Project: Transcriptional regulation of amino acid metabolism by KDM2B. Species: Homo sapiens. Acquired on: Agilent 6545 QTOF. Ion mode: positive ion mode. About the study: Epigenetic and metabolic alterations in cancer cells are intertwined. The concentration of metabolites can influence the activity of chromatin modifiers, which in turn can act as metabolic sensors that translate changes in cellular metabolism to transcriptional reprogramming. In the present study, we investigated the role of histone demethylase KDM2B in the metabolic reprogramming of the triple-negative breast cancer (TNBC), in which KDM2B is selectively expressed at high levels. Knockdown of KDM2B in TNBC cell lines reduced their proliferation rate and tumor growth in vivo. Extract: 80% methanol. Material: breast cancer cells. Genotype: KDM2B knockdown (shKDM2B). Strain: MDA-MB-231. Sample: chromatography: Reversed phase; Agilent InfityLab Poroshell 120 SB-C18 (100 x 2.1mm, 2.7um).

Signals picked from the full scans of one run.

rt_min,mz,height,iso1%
12.51,277.248,6.4e5,-
12.51,184.169,1.9e5,-
12.51,193.122,1.6e5,-
12.53,324.191,5.7e5,16
12.53,307.165,3.2e5,-
12.53,352.222,3.2e5,17
12.54,228.195,2.9e5,-
12.55,332.223,5.2e5,29
12.55,298.200,2.8e5,-
12.55,288.180,2.6e5,-
12.55,384.247,1.8e5,51
12.55,252.159,1.5e5,-
12.58,195.101,7.6e5,14
12.58,183.137,6.1e5,11
12.58,420.319,3.8e5,-
12.59,436.253,2.5e5,24
12.59,211.169,2.0e5,-
12.61,323.159,5.1e5,-
12.61,401.816,4.5e5,55
12.61,340.186,2.3e5,-
12.61,368.216,1.9e5,-
12.61,444.047,1.6e5,91
12.61,255.206,1.5e5,-
12.62,393.818,3.6e5,45
12.62,228.231,1.9e5,-
12.64,153.127,2.6e5,-
12.64,466.199,2.4e5,29
12.64,443.388,2.0e5,67
12.64,531.836,1.9e5,-
12.64,316.211,1.4e5,-
12.65,253.106,3.3e5,14
12.65,163.133,1.9e5,-
12.66,167.022,2.6e5,-
12.66,326.196,1.6e5,-
12.67,265.103,4.6e5,10
12.67,134.996,3.4e5,-
12.67,283.153,2.2e5,-
12.68,249.148,3.1e5,-
12.70,225.196,3.8e5,-
12.70,185.153,2.9e5,-
12.71,793.506,2.6e5,49
12.72,381.243,1.1e6,48
12.72,441.798,5.2e5,46
12.72,430.260,4.6e5,55
12.72,573.374,1.8e5,34
12.74,383.283,1.9e5,48
12.75,298.164,1.9e5,-
12.75,270.206,1.6e5,-
12.75,201.184,1.5e5,-
12.77,195.138,2.1e5,-
12.77,332.206,1.6e5,-
12.78,151.111,1.8e5,-
12.78,186.148,1.4e5,-
12.79,508.192,2.9e5,26
12.80,315.300,7.1e5,-
12.80,201.196,2.4e5,-
12.80,525.218,1.4e5,-
12.81,419.315,1.1e6,-
12.81,103.131,6.7e5,-
12.81,94.065,2.0e5,-
12.81,267.267,1.6e5,-
12.82,231.158,1.9e5,-
12.82,217.143,1.9e5,-
12.82,393.837,1.5e5,-
12.84,211.180,9.7e5,18
12.85,507.390,1.4e5,-
12.86,200.164,4.5e5,-
12.86,479.358,3.3e5,39
12.86,372.237,2.2e5,27
12.86,414.212,2.1e5,-
12.86,500.184,2.1e5,29
12.86,355.211,1.9e5,-
12.87,317.279,1.1e6,-
12.87,275.232,3.2e5,-
12.87,114.091,3.0e5,-
12.87,138.127,2.6e5,-
12.87,121.101,2.5e5,-
12.87,111.081,2.3e5,-
12.87,89.116,2.0e5,-
12.87,107.086,1.7e5,-
12.87,208.169,1.5e5,-
12.88,287.232,1.5e6,15
12.88,180.174,1.4e6,-
12.88,163.148,6.0e5,17
12.88,181.158,5.6e5,15
12.88,209.153,3.8e5,13
12.88,330.136,3.7e5,19
12.88,399.379,3.3e5,-
12.88,124.112,3.2e5,-
12.88,303.264,2.2e5,-
12.88,173.132,2.2e5,-
12.88,127.039,2.2e5,-
12.88,314.163,2.1e5,-
12.88,185.164,1.9e5,-
12.88,343.295,1.9e5,-
12.88,339.135,1.7e5,-
12.88,328.142,1.7e5,-
12.88,282.146,1.6e5,-
12.88,509.355,1.5e5,-
12.88,361.154,1.5e5,-
